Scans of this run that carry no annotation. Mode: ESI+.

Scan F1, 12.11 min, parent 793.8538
[{130.0937, 80},{179.1280, 77},{184.0767, 80},{185.0692, 70},{216.9302, 85},{256.0657, 71},{257.3046, 66},{287.0573, 77},{288.1259, 64},{289.2505, 73},{291.2350, 64},{339.2919, 71},{371.1165, 80},{397.2441, 81},{438.1997, 70},{440.1451, 71},{444.4510, 66},{454.4976, 135},{466.5308, 105},{476.2802, 88},{480.5443, 73},{493.3931, 66},{494.5658, 220},{494.6567, 87},{495.5721, 186},{496.5966, 73},{508.1556, 80},{508.5429, 999},{509.5522, 624},{510.5582, 289},{518.1799, 64},{522.5995, 117},{529.0183, 67},{611.5518, 100},{735.5173, 77},{752.8939, 75}]

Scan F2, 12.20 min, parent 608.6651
[{103.0627, 104},{111.1146, 88},{130.9948, 89},{132.1051, 88},{135.0017, 142},{137.1302, 113},{150.0365, 109},{220.1393, 95},{221.0811, 86},{225.8174, 103},{226.2507, 140},{236.8272, 88},{240.2380, 101},{254.2834, 92},{268.2975, 127},{280.3067, 92},{282.3149, 999},{282.3518, 85},{283.1259, 89},{283.3186, 303},{284.2923, 243},{299.9034, 101},{339.3930, 85},{394.4475, 100},{422.4713, 100},{434.4816, 97},{465.5161, 92},{466.5163, 88},{482.5253, 127},{492.5367, 118},{520.5807, 373},{521.5817, 94},{523.5944, 128},{538.6058, 101},{590.7298, 100},{608.6723, 116}]

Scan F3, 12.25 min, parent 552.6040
[{159.1175, 107},{166.1003, 101},{211.2097, 105},{226.2504, 203},{253.9566, 112},{254.2822, 753},{255.2887, 132},{272.9965, 119},{282.2867, 119},{282.3150, 371},{283.3175, 134},{284.2932, 119},{286.3119, 100},{296.2892, 101},{297.3303, 172},{298.2977, 268},{300.3198, 130},{314.3343, 103},{324.3440, 116},{359.0372, 107},{385.6796, 127},{465.5205, 123},{482.5381, 163},{492.8739, 116},{493.5525, 138},{494.5670, 612},{495.5655, 335},{506.5552, 118},{507.5131, 101},{508.5436, 999},{509.5493, 622},{510.5507, 165},{550.3397, 165},{550.5957, 418},{550.6108, 311},{552.6080, 371}]

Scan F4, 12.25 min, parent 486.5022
[{132.1003, 93},{158.9646, 122},{165.1180, 95},{203.1758, 93},{214.9964, 111},{218.9256, 83},{220.9981, 120},{226.2508, 113},{227.2531, 178},{228.2641, 122},{230.2415, 95},{235.0134, 97},{235.1231, 83},{240.2777, 120},{249.1551, 97},{254.2824, 312},{255.2917, 201},{256.2917, 99},{258.2721, 136},{259.2921, 211},{269.2978, 95},{283.9791, 138},{287.3157, 101},{299.3457, 101},{329.2417, 99},{352.3529, 111},{353.4022, 89},{403.0872, 99},{465.5200, 308},{466.5220, 140},{469.7926, 87},{483.5299, 999},{484.3893, 87},{484.4374, 87},{484.5319, 535},{486.5047, 878}]

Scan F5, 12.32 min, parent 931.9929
[{200.1987, 44},{216.9197, 36},{221.0318, 38},{256.8584, 40},{275.1601, 48},{309.2747, 36},{344.9245, 34},{345.8185, 47},{390.7969, 33},{414.0298, 45},{421.3912, 39},{422.4528, 35},{422.7266, 33},{423.7422, 34},{424.1432, 39},{424.4530, 999},{425.3003, 50},{425.4528, 390},{426.1666, 40},{426.4625, 285},{427.3287, 39},{427.9356, 39},{429.7565, 44},{480.5672, 35},{482.5290, 54},{494.5690, 70},{495.5787, 46},{497.5745, 37},{508.5311, 39},{509.6004, 39},{522.6552, 36},{550.5154, 41},{604.0345, 33},{743.6124, 39},{794.5981, 51},{929.7642, 39}]

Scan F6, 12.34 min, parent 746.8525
[{97.9540, 62},{123.0478, 76},{125.0002, 66},{133.0920, 96},{184.0729, 999},{185.0474, 62},{185.0750, 63},{203.1795, 73},{238.9865, 73},{239.1985, 65},{240.1494, 70},{279.0909, 70},{286.3166, 68},{294.9236, 80},{376.9788, 70},{482.5514, 65},{490.5004, 68},{494.5703, 268},{494.6518, 94},{510.5920, 68},{521.1111, 63},{522.5903, 85},{523.6089, 70},{536.5659, 72},{539.5768, 89},{543.4716, 69},{591.3890, 80},{605.5933, 66},{615.5444, 65},{658.6111, 73},{710.6066, 65},{743.5883, 101},{744.6906, 72},{744.7503, 70},{744.8472, 96},{746.8453, 324}]

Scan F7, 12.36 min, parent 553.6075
[{133.0873, 168},{163.0011, 139},{184.2072, 128},{212.2372, 128},{226.2509, 287},{254.2824, 540},{255.2865, 214},{256.2664, 201},{258.2806, 150},{266.2807, 143},{268.2975, 207},{270.3202, 154},{282.3156, 999},{283.3182, 337},{284.3134, 135},{290.2447, 135},{296.3005, 143},{296.3320, 128},{364.3195, 174},{384.3314, 139},{385.4350, 154},{416.2281, 203},{464.5175, 203},{465.5270, 196},{467.5307, 128},{492.5447, 163},{494.5646, 392},{495.5671, 205},{508.5426, 452},{509.5487, 291},{510.5518, 331},{534.5627, 161},{550.5836, 192},{550.6310, 258},{551.3601, 135},{551.6102, 423}]

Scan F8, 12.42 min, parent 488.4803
[{124.0836, 100},{133.0801, 77},{134.0196, 80},{134.0726, 122},{151.0779, 129},{160.0920, 77},{162.9949, 82},{166.0928, 120},{176.9815, 120},{182.1273, 126},{183.1400, 63},{184.9846, 94},{190.9884, 70},{198.1220, 79},{207.2050, 89},{227.2474, 87},{251.0258, 79},{293.9811, 70},{301.1508, 80},{307.1063, 86},{311.1534, 72},{312.9617, 82},{328.2545, 80},{338.3318, 77},{352.0847, 108},{366.1230, 91},{444.3778, 87},{445.1910, 79},{471.3326, 105},{477.2937, 91},{480.7350, 65},{486.0624, 96},{486.3473, 82},{486.3930, 162},{486.5014, 999},{488.4778, 100}]

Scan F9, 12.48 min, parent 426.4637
[{100.8526, 147},{144.1372, 147},{157.9958, 112},{162.0466, 103},{170.1333, 105},{170.1930, 128},{172.1666, 280},{175.1794, 121},{193.2028, 110},{198.2177, 131},{199.2308, 124},{200.1915, 133},{202.2192, 250},{213.2362, 156},{226.2349, 168},{226.2555, 145},{254.2810, 329},{255.1040, 114},{255.2836, 159},{258.3047, 133},{283.3356, 117},{286.3415, 114},{290.0433, 128},{292.2955, 156},{296.3266, 208},{300.3260, 128},{312.3280, 105},{325.3535, 117},{339.3850, 119},{351.2784, 131},{357.2908, 103},{367.2104, 124},{369.2090, 105},{408.4561, 282},{424.4493, 324},{426.4637, 999}]

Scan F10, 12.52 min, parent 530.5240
[{117.0664, 93},{121.0702, 112},{123.0753, 131},{135.0032, 152},{148.9832, 89},{156.9976, 107},{164.1303, 131},{177.1098, 133},{189.0611, 110},{193.0145, 142},{216.9204, 145},{258.2786, 121},{265.9991, 91},{284.2961, 156},{286.3173, 100},{300.2931, 170},{301.1526, 163},{329.1645, 89},{343.2065, 124},{381.2443, 114},{395.2380, 110},{423.6914, 140},{437.4895, 170},{480.6625, 121},{486.3401, 98},{487.7439, 100},{488.4762, 329},{489.4799, 100},{514.8587, 163},{515.2557, 100},{527.4784, 114},{527.5492, 107},{528.4101, 100},{528.5447, 184},{528.6386, 142},{530.5192, 999}]

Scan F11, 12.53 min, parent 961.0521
[{271.9813, 24},{273.8827, 29},{274.0801, 23},{276.9440, 29},{321.3495, 22},{322.9728, 31},{337.1353, 21},{371.6950, 29},{374.2671, 26},{404.1675, 30},{421.1380, 25},{436.0259, 25},{445.3689, 22},{452.4770, 32},{454.4960, 272},{455.4933, 103},{456.1472, 22},{456.5113, 32},{466.4832, 23},{482.5201, 28},{483.5309, 30},{484.1071, 28},{492.8363, 26},{494.5624, 999},{494.6566, 27},{494.9081, 23},{495.5652, 434},{495.6676, 25},{496.5621, 84},{497.5648, 25},{522.5864, 24},{523.5909, 22},{605.3530, 22},{775.0713, 24},{903.7193, 22},{959.0445, 25}]

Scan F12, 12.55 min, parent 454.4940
[{99.0795, 39},{106.0763, 42},{112.8953, 39},{130.1580, 38},{135.0045, 51},{153.1288, 38},{155.1375, 45},{158.9637, 43},{163.0699, 42},{181.0305, 42},{198.2183, 198},{202.2087, 57},{214.2497, 47},{226.2521, 110},{227.2541, 77},{230.2481, 142},{231.2479, 47},{237.1109, 41},{239.0641, 43},{254.2806, 235},{255.2826, 89},{256.2505, 43},{258.2756, 94},{259.2828, 47},{269.2669, 42},{282.3108, 70},{283.3213, 39},{343.7034, 50},{403.1327, 44},{436.4863, 132},{437.4874, 119},{439.5065, 41},{440.3612, 47},{449.2698, 41},{452.4643, 62},{454.4940, 999}]

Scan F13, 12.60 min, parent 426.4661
[{170.1870, 86},{172.1747, 102},{174.1870, 85},{184.2069, 100},{187.2218, 90},{198.2167, 176},{202.2189, 297},{203.1818, 92},{212.2310, 80},{226.1731, 78},{226.2521, 285},{228.2345, 90},{230.2479, 123},{231.0992, 95},{231.1778, 92},{231.2517, 102},{233.0736, 86},{241.9696, 85},{254.2802, 235},{255.2892, 166},{256.2683, 95},{258.0247, 88},{258.2790, 283},{272.3044, 100},{273.1447, 97},{279.0170, 80},{282.3148, 95},{287.3088, 78},{296.3274, 88},{301.2131, 97},{328.3484, 78},{352.3610, 81},{390.4261, 90},{408.4551, 143},{424.4499, 228},{426.4630, 999}]

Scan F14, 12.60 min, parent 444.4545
[{90.9787, 60},{93.0551, 44},{132.9862, 46},{138.1050, 38},{145.1299, 47},{174.9959, 56},{188.7726, 34},{246.2274, 36},{247.0984, 80},{251.1298, 32},{254.2739, 52},{255.0606, 47},{263.1394, 60},{265.8095, 28},{269.3146, 49},{271.1019, 83},{279.0735, 42},{285.2572, 45},{303.1516, 41},{315.2271, 39},{329.2397, 45},{337.1520, 50},{361.3050, 37},{375.3893, 65},{376.2371, 38},{378.9602, 49},{384.1944, 43},{400.2473, 35},{401.2063, 77},{401.2740, 37},{442.4191, 41},{444.4550, 999}]

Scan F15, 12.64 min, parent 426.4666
[{96.9199, 86},{111.1209, 84},{152.9925, 136},{156.1756, 119},{177.1591, 82},{189.0052, 74},{192.0838, 120},{198.2227, 340},{202.2180, 107},{226.2561, 185},{227.2657, 152},{230.2453, 167},{241.1298, 113},{254.2825, 424},{255.2858, 111},{256.0589, 68},{257.0810, 68},{258.2759, 70},{282.3254, 124},{286.2995, 86},{294.2478, 68},{296.3314, 87},{297.3246, 95},{313.1736, 82},{314.3391, 117},{322.3543, 97},{357.1916, 78},{361.2302, 89},{364.3879, 82},{385.2362, 87},{388.4146, 99},{408.4539, 154},{409.4634, 169},{423.2777, 122},{424.4490, 91},{426.4677, 999}]

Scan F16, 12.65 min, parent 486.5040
[{99.0904, 83},{120.9838, 114},{142.1618, 75},{148.9772, 91},{165.0957, 80},{200.1027, 77},{201.1304, 75},{212.2373, 85},{224.8661, 74},{226.2483, 114},{227.2507, 78},{228.2529, 75},{230.2465, 105},{245.1592, 111},{254.2858, 186},{255.2846, 144},{258.2804, 207},{259.2803, 225},{281.1000, 78},{282.3145, 78},{283.3177, 81},{284.3186, 110},{310.3522, 80},{323.0792, 100},{325.3555, 92},{339.2181, 83},{352.4028, 78},{368.2456, 88},{411.8075, 94},{423.2491, 89},{446.9345, 83},{465.5207, 161},{466.5233, 142},{483.5338, 999},{484.5375, 761},{486.5066, 420}]

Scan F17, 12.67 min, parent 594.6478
[{116.0801, 140},{186.1303, 152},{197.1136, 135},{238.2184, 130},{249.1589, 157},{254.2828, 519},{256.1000, 138},{256.2670, 266},{258.2837, 121},{266.2897, 126},{268.2990, 361},{282.3135, 999},{283.3141, 166},{284.2931, 130},{285.1468, 152},{289.1348, 121},{291.2274, 135},{309.3228, 121},{324.3664, 126},{398.2579, 142},{454.5005, 123},{464.5273, 173},{466.5362, 138},{482.5170, 223},{492.5571, 142},{493.3873, 206},{493.5993, 164},{495.5741, 161},{506.5570, 159},{510.5551, 142},{510.6584, 130},{511.5662, 121},{538.5944, 197},{539.5909, 152},{578.6106, 190},{592.6652, 166}]

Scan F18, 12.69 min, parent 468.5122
[{121.1146, 63},{134.9971, 67},{163.2030, 84},{167.1165, 76},{200.2203, 60},{214.2366, 73},{217.0827, 66},{226.2494, 140},{240.2707, 117},{241.1507, 76},{241.2711, 64},{241.2958, 76},{242.2469, 69},{242.2818, 111},{244.2614, 117},{245.2643, 72},{255.2954, 148},{257.1504, 67},{270.2743, 85},{270.3135, 61},{279.1895, 63},{282.3176, 64},{286.3037, 71},{296.3443, 76},{330.2166, 114},{335.2638, 66},{367.4059, 71},{371.3829, 75},{380.4235, 143},{427.2239, 72},{436.4933, 116},{451.5061, 104},{456.5234, 73},{465.9750, 75},{466.5327, 999},{468.5123, 525}]

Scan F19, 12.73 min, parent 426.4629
[{104.0087, 117},{137.0782, 92},{162.9965, 94},{174.9922, 99},{188.1929, 81},{198.2195, 367},{199.2234, 81},{202.2136, 90},{212.2326, 106},{217.1108, 92},{226.2461, 174},{227.2521, 147},{230.2458, 120},{242.2558, 71},{247.1625, 112},{254.2819, 278},{257.2669, 85},{258.2793, 220},{259.2842, 106},{268.3026, 90},{282.3065, 151},{293.2029, 80},{297.3256, 97},{310.3387, 85},{313.3117, 74},{316.1505, 74},{353.3819, 92},{361.3368, 97},{365.3835, 115},{408.4550, 216},{409.4557, 96},{410.4217, 78},{424.1498, 76},{424.4406, 90},{424.4952, 74},{426.4630, 999}]

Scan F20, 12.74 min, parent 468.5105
[{90.9895, 78},{107.9744, 96},{132.0975, 97},{135.0009, 79},{140.1133, 82},{154.1589, 94},{173.0989, 88},{192.0492, 119},{198.2173, 88},{216.1103, 84},{219.0158, 81},{226.2518, 220},{229.0566, 94},{240.2666, 134},{254.2790, 208},{255.2855, 115},{268.2939, 85},{272.2872, 167},{282.3133, 113},{298.9731, 88},{301.1492, 91},{310.3352, 78},{311.3375, 93},{367.2515, 79},{380.4205, 163},{396.4363, 97},{401.9368, 84},{403.0894, 79},{437.5049, 87},{445.3480, 82},{450.5008, 99},{466.2572, 79},{466.2986, 90},{466.4980, 408},{466.5285, 999},{468.5092, 659}]

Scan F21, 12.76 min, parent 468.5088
[{110.0849, 95},{132.1040, 88},{135.0006, 91},{139.0210, 70},{143.1598, 72},{170.0910, 68},{172.1635, 69},{174.9944, 89},{175.0601, 83},{177.0250, 72},{179.0752, 83},{198.2211, 68},{200.2046, 95},{212.2343, 70},{216.2295, 92},{230.2416, 102},{241.2723, 81},{242.2366, 79},{242.2768, 79},{254.2804, 160},{255.2774, 94},{258.2733, 83},{259.2692, 70},{261.2349, 72},{268.2878, 77},{269.3096, 80},{273.1358, 73},{296.3206, 69},{297.3270, 75},{369.3410, 77},{381.4258, 127},{384.9355, 94},{386.6729, 81},{451.5303, 96},{466.5291, 677},{468.5052, 999}]

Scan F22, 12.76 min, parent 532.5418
[{72.0148, 137},{124.0863, 164},{133.0813, 97},{135.0006, 114},{146.1505, 110},{149.0338, 110},{158.9635, 104},{161.0176, 97},{162.9935, 143},{167.0432, 116},{168.0982, 116},{180.1755, 118},{248.2129, 102},{254.2825, 110},{256.2634, 211},{264.2636, 118},{267.2903, 104},{268.2919, 168},{270.3092, 537},{283.2406, 108},{284.2903, 336},{301.2208, 108},{312.3230, 104},{327.2335, 112},{329.2285, 126},{342.9368, 104},{364.9609, 112},{435.8630, 114},{451.9359, 102},{455.5349, 104},{470.4660, 116},{480.1254, 135},{485.3410, 100},{529.3834, 251},{529.5449, 133},{532.5422, 999}]

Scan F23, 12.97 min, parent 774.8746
[{124.9951, 128},{130.0974, 144},{159.9660, 126},{184.0726, 854},{185.0760, 189},{199.0179, 96},{218.9195, 124},{226.9564, 106},{264.2911, 94},{266.0746, 92},{268.3069, 140},{279.2488, 132},{284.9746, 132},{309.1538, 100},{316.9721, 118},{334.9357, 106},{355.0218, 134},{366.0500, 108},{387.2306, 92},{443.3048, 116},{449.4405, 100},{455.5038, 96},{494.5634, 999},{494.6670, 90},{495.5248, 90},{495.5689, 604},{496.5516, 100},{498.5960, 102},{504.3516, 92},{519.4624, 108},{562.0071, 100},{634.5966, 106},{711.5357, 122},{736.8905, 90},{769.4343, 104},{772.8623, 171}]

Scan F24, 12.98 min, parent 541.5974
[{214.2129, 20},{240.2714, 22},{249.0043, 18},{254.2845, 92},{255.2870, 43},{257.2710, 22},{265.1384, 21},{268.2990, 45},{270.1464, 23},{270.3239, 22},{277.1799, 18},{279.1060, 20},{282.3154, 293},{283.3171, 116},{284.2862, 26},{284.3201, 62},{285.2981, 23},{286.3071, 152},{287.3149, 78},{296.3300, 22},{324.3596, 20},{368.2019, 26},{380.4117, 18},{464.5178, 28},{469.1639, 20},{472.3031, 20},{492.5468, 19},{493.5576, 35},{517.5388, 24},{520.5745, 110},{521.5827, 57},{522.0934, 19},{538.1674, 21},{538.5900, 999},{538.7098, 33},{539.5930, 776}]

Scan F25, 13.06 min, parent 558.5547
[{73.9235, 109},{105.0697, 113},{107.0656, 119},{118.9690, 113},{124.0924, 149},{130.1538, 111},{133.0818, 109},{149.0829, 149},{153.0504, 138},{162.9916, 143},{166.0332, 126},{177.1156, 153},{177.9604, 117},{226.2586, 113},{230.2437, 111},{231.0830, 117},{240.9429, 102},{247.0971, 102},{265.2025, 107},{271.1431, 104},{272.2932, 107},{273.1401, 126},{279.1119, 104},{291.2189, 100},{293.3020, 102},{294.9520, 164},{302.1127, 100},{318.1793, 187},{330.9163, 115},{344.1835, 124},{366.8825, 107},{402.2282, 134},{436.2673, 132},{449.1782, 134},{499.5851, 104},{558.5554, 999}]

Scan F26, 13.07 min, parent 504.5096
[{107.0862, 150},{124.0863, 310},{125.0949, 144},{135.1143, 133},{151.0993, 199},{164.0057, 166},{166.0998, 136},{167.0798, 142},{194.0490, 144},{207.0267, 161},{217.0613, 142},{228.1072, 142},{230.0899, 177},{237.1658, 180},{242.2839, 152},{252.1218, 139},{270.3385, 133},{270.9238, 139},{271.3133, 131},{303.2297, 163},{321.1433, 142},{323.0662, 150},{330.2657, 152},{339.2874, 267},{363.2744, 174},{364.2980, 152},{365.2965, 144},{367.1814, 144},{380.1705, 152},{386.3423, 136},{396.8604, 142},{403.2016, 152},{433.2748, 139},{502.3581, 136},{502.4504, 144},{504.5075, 999}]

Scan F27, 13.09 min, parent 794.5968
[{133.9038, 96},{146.9819, 246},{150.0453, 98},{184.0196, 95},{184.0710, 999},{196.8749, 112},{205.1060, 86},{219.1569, 95},{232.8991, 119},{256.3080, 87},{257.1425, 92},{258.2731, 84},{258.8986, 87},{262.1937, 86},{300.9938, 93},{301.1421, 87},{314.7805, 102},{339.2847, 95},{342.3194, 93},{372.7380, 122},{381.7372, 90},{421.2643, 95},{446.9768, 102},{482.5249, 90},{494.5609, 427},{495.5641, 193},{536.5714, 84},{537.5765, 116},{550.2717, 99},{733.4866, 102},{734.4883, 96},{734.6176, 127},{735.5261, 357},{736.5377, 202},{737.5443, 292},{794.5943, 438}]

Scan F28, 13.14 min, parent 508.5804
[{137.9927, 36},{154.0979, 56},{177.0183, 41},{178.1096, 39},{189.0674, 38},{214.0125, 68},{231.0294, 43},{240.2624, 84},{249.1081, 45},{254.2793, 57},{254.9015, 37},{256.3023, 42},{259.2711, 41},{270.2806, 50},{270.3220, 53},{282.3162, 74},{283.3130, 63},{286.3112, 89},{303.2689, 36},{305.0265, 38},{339.0376, 39},{339.0851, 35},{349.0660, 51},{352.2523, 43},{364.2956, 40},{365.3017, 41},{369.3170, 42},{370.9767, 47},{382.9014, 39},{415.2459, 44},{415.8903, 42},{453.1782, 63},{492.5652, 46},{493.5435, 42},{493.5760, 43},{508.5791, 999}]

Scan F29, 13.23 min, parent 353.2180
[{106.8746, 80},{109.1034, 88},{110.0731, 120},{115.0390, 84},{124.0891, 246},{124.9973, 118},{135.0014, 105},{140.0690, 95},{146.0673, 90},{148.0889, 629},{149.0881, 103},{172.0839, 133},{173.0890, 86},{173.1073, 120},{184.0742, 124},{189.1125, 225},{190.1291, 76},{213.1059, 99},{214.1140, 105},{230.1398, 999},{231.1283, 166},{231.1741, 103},{247.1196, 78},{253.1112, 135},{254.1430, 84},{255.1265, 95},{264.2660, 114},{265.1416, 101},{268.1538, 93},{272.1462, 78},{281.1886, 78},{293.1665, 118},{294.1407, 90},{309.1957, 95},{311.1842, 93},{335.1321, 93}]

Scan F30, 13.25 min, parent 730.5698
[{96.0857, 48},{97.0624, 49},{97.1035, 53},{112.8958, 48},{148.9862, 39},{155.1779, 43},{163.1493, 39},{179.1455, 44},{179.1774, 46},{183.9340, 58},{184.0728, 999},{185.0857, 44},{224.0222, 45},{265.2545, 80},{305.0712, 43},{305.2830, 53},{306.2667, 40},{307.2987, 74},{313.2766, 58},{322.9025, 60},{337.2747, 120},{338.2797, 58},{339.2880, 135},{340.2878, 55},{392.3001, 58},{393.2935, 41},{409.1837, 71},{475.5788, 41},{494.5738, 60},{544.4838, 42},{583.5186, 41},{592.5706, 45},{594.3428, 41},{668.5256, 57},{726.5493, 43},{728.5364, 71}]

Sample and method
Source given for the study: Pseudomonas aeruginosa group
Mass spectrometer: maXis
Study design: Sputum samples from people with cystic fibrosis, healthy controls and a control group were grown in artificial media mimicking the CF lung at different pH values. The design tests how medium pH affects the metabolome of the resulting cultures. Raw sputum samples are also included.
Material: sputum (uncultured)
Dataset: WinCF pH Experiments
Repository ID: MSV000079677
